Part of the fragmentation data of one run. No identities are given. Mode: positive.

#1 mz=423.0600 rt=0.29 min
80.948=36; 203.053=2;
267.046=2; 285.043=1;
303.008=4; 365.106=100;
366.109=15

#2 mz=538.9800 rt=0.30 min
80.948=20; 179.091=4;
196.864=3; 197.101=5;
198.084=3; 303.008=3;
324.991=2; 329.004=2;
365.105=100; 366.109=14;
373.040=2; 382.950=4;
423.062=2

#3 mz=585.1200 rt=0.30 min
80.948=13; 96.922=4;
104.107=2; 185.959=9;
203.052=3; 207.972=11;
244.079=23; 245.050=4;
246.052=4; 247.049=5;
264.063=2; 305.074=4;
306.073=2; 307.068=3;
347.095=6; 365.106=100;
366.106=3; 403.068=4;
404.070=5; 405.067=4;
527.158=84; 528.162=20

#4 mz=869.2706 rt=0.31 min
185.990=3; 203.053=1;
347.095=3; 365.106=100;
366.109=12; 527.158=43;
528.162=9

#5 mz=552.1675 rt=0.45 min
137.046=5; 152.057=1;
159.028=100; 160.031=5;
195.112=1; 254.161=11;
255.166=1; 291.069=52;
292.074=6

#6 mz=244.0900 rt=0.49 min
70.065=4; 86.097=4;
109.065=1; 112.087=1;
113.035=13; 125.071=5;
129.052=1; 132.066=1;
153.066=1; 153.102=1;
159.092=3; 181.097=100;
182.056=5; 198.113=1;
198.149=2; 200.067=7;
226.144=2; 227.086=2;
244.093=19

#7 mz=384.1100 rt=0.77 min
69.034=2; 73.029=2;
85.029=4; 97.029=11;
103.063=2; 115.039=4;
136.062=4; 137.972=2;
140.068=11; 157.050=20;
162.078=8; 192.051=4;
194.193=2; 206.068=3;
217.072=2; 234.062=8;
252.073=100; 253.076=10;
337.829=2; 339.076=2;
384.115=22

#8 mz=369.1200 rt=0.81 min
53.042=4; 87.044=9;
106.031=5; 122.152=6;
140.069=41; 181.166=5;
207.063=9; 369.116=100

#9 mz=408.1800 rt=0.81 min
53.949=1; 85.028=2;
87.868=2; 140.069=2;
167.070=100; 168.074=11;
181.087=2; 211.096=16;
212.100=2; 214.841=2;
229.107=9; 249.807=2

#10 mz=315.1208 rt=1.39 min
70.065=4; 87.044=16;
89.060=1; 105.034=15;
106.037=1; 131.070=1;
149.060=100; 150.063=10;
159.065=2; 169.134=3;
175.097=3; 176.092=2;
197.128=1; 216.123=9

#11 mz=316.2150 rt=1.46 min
58.066=2; 84.081=2;
85.065=3; 86.097=3;
87.044=36; 88.047=2;
99.044=3; 102.091=2;
105.034=17; 115.039=2;
123.117=2; 131.071=2;
149.060=100; 150.063=14;
159.065=8; 165.055=2;
175.097=8; 176.091=10;
216.123=33; 217.126=4;
263.149=2; 316.212=39

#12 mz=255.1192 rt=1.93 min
70.066=1; 71.050=1;
81.070=1; 83.022=5;
87.044=3; 89.060=3;
99.044=6; 109.065=2;
111.081=2; 123.080=1;
133.086=2; 149.096=1;
169.086=2; 195.099=100;
196.103=11; 211.144=4;
219.104=1; 219.139=1;
237.112=2; 237.147=3;
239.149=2; 255.119=13

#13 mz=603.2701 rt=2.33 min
89.060=1; 227.059=19;
228.062=1; 245.069=100;
246.073=9; 263.080=46;
264.083=5; 268.086=2;
397.155=1; 415.164=99;
416.167=18; 441.154=1

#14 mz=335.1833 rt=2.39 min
71.049=3; 81.070=3;
85.065=2; 93.070=2;
95.049=5; 95.085=2;
97.065=3; 99.044=4;
107.085=4; 109.065=2;
111.080=3; 123.080=2;
125.096=4; 127.112=3;
155.106=2; 183.101=2;
251.124=2; 281.174=3;
283.155=3; 299.185=3;
318.205=5; 335.182=100

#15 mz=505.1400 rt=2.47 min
89.060=3; 133.086=1;
160.990=2; 163.028=5;
179.001=10; 197.012=39;
198.015=3; 215.023=12;
233.078=2; 249.043=5;
267.054=73; 268.057=8;
285.064=16; 286.067=2;
290.069=1; 295.048=100;
296.051=14; 311.079=5;
313.059=10; 314.062=1;
329.102=2; 459.137=2

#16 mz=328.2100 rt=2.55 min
59.050=76; 71.049=71;
81.070=54; 85.065=47;
89.060=77; 93.070=68;
95.086=79; 99.044=100;
107.086=89; 109.065=55;
121.101=48; 123.080=79;
125.096=85; 127.112=95;
137.096=51; 149.060=58;
149.096=51; 155.107=93;
183.102=66; 189.127=78;
275.200=82; 293.210=57

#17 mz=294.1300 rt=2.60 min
81.070=2; 84.045=22;
93.070=3; 95.085=4;
99.044=3; 105.033=16;
107.085=3; 111.080=2;
125.060=2; 125.096=3;
127.112=2; 133.101=2;
149.060=100; 149.095=3;
150.063=10; 151.112=3;
153.091=2; 167.107=3;
195.101=3; 209.117=4;
211.096=16; 212.100=2

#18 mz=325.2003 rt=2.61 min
71.049=17; 86.096=31;
93.070=16; 95.049=13;
95.086=19; 97.065=14;
99.044=29; 101.060=19;
107.086=17; 109.065=24;
109.101=14; 119.085=15;
123.080=26; 125.096=17;
135.080=14; 165.091=13;
183.102=18; 209.115=21;
251.162=26; 289.180=23;
307.190=17; 325.199=100

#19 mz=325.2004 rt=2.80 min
71.049=25; 81.070=35;
83.049=54; 95.086=43;
97.065=32; 99.044=60;
99.081=27; 107.086=33;
109.065=31; 109.101=29;
111.081=27; 123.081=36;
125.096=29; 135.080=34;
137.096=32; 149.060=30;
149.096=32; 153.091=25;
165.091=25; 289.180=44;
307.190=40; 325.198=100

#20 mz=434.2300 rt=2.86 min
59.050=62; 81.070=62;
83.086=41; 85.065=42;
89.060=48; 95.049=50;
95.086=64; 97.065=43;
99.044=57; 107.086=58;
109.065=52; 109.101=52;
111.080=42; 123.081=57;
125.096=100; 127.075=40;
131.085=58; 133.101=41;
149.096=56; 183.101=48;
319.151=44; 417.268=50

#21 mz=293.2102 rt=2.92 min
81.070=73; 93.070=75;
95.049=58; 95.085=83;
99.044=48; 99.080=56;
105.070=52; 107.085=95;
109.065=52; 119.085=56;
123.080=69; 125.096=59;
127.112=63; 133.101=58;
137.096=50; 145.101=56;
149.060=59; 149.096=65;
151.112=62; 155.106=48;
275.200=100; 293.214=92

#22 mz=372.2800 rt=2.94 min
59.050=48; 81.070=65;
89.060=95; 93.070=58;
95.086=67; 97.065=50;
99.044=100; 107.086=67;
109.065=48; 109.101=48;
111.080=60; 121.101=49;
125.096=69; 127.112=50;
133.086=52; 155.106=51;
163.112=52; 205.123=49;
223.133=54; 291.195=67;
309.206=90; 319.190=60

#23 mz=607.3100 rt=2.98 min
59.050=4; 81.070=3;
89.060=5; 93.070=3;
95.085=3; 107.085=3;
125.096=5; 133.086=3;
140.068=3; 229.075=19;
247.085=5; 251.096=3;
269.106=13; 287.116=3;
333.173=10; 351.184=12;
352.188=3; 369.195=100;
370.198=20; 387.206=26;
388.209=4; 410.222=3

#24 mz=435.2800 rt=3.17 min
59.050=13; 81.070=14;
83.086=10; 93.070=11;
95.085=15; 99.044=11;
107.086=14; 109.065=9;
109.101=21; 111.080=10;
119.086=12; 125.096=17;
139.050=10; 149.060=12;
175.097=9; 213.111=9;
227.128=15; 245.139=11;
319.188=12; 399.237=12;
401.257=10; 435.279=100

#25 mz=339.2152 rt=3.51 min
71.086=11; 81.070=16;
83.049=10; 83.086=10;
85.065=9; 93.070=14;
95.086=21; 105.070=9;
107.086=12; 109.065=10;
109.101=15; 119.086=10;
121.101=14; 123.080=9;
135.117=10; 149.060=13;
151.112=10; 183.102=11;
211.095=16; 278.247=13;
296.258=11; 339.214=100

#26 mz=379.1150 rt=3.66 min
69.070=11; 71.049=7;
81.070=9; 85.065=10;
89.060=11; 93.070=10;
95.086=13; 97.065=9;
99.044=12; 105.034=9;
107.085=13; 109.101=11;
119.086=9; 121.101=10;
125.096=11; 127.112=10;
133.101=9; 147.117=8;
149.060=12; 155.106=8;
264.268=8; 379.115=100

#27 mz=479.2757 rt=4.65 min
55.018=8; 57.070=5;
89.060=5; 101.023=2;
109.005=2; 133.086=2;
137.000=80; 147.021=4;
175.016=3; 191.010=17;
193.062=12; 200.995=10;
219.005=100; 220.009=7;
237.016=8; 249.125=2;
275.067=15; 293.078=14;
349.141=19; 350.145=3;
405.203=4; 423.214=3

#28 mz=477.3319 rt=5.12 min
57.070=6; 71.086=2;
81.034=4; 89.060=3;
95.086=2; 109.028=2;
109.101=2; 127.039=32;
128.042=2; 153.018=10;
171.029=10; 199.024=100;
200.027=12; 217.034=34;
218.038=4; 273.096=14;
274.099=3; 329.159=8;
330.161=2; 385.223=2;
447.346=3; 477.334=26

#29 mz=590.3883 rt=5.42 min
57.070=4; 59.050=2;
71.086=2; 89.060=3;
139.039=4; 165.018=9;
167.034=5; 183.029=11;
193.013=2; 209.008=6;
210.012=3; 211.024=10;
237.003=3; 239.019=7;
255.013=3; 256.017=2;
257.029=100; 258.032=9;
313.091=13; 369.155=4;
411.362=3; 447.346=2

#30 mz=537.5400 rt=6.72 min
64.978=5; 89.060=2;
90.977=2; 281.295=36;
282.278=100; 283.283=20;
299.060=2; 299.305=30;
300.308=3; 537.534=7

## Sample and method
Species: Homo sapiens
Instrument: Q Exactive
Study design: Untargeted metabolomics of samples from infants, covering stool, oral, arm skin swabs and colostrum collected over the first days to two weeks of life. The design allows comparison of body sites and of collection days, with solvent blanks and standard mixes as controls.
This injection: material: oral cavity swab; method: C18 reverse phase, positive ESI, Q Exactive; extract: ethanol-water (9:1); time: day 14
Tags: SEED, untargeted metabolomics, fecal
Accession: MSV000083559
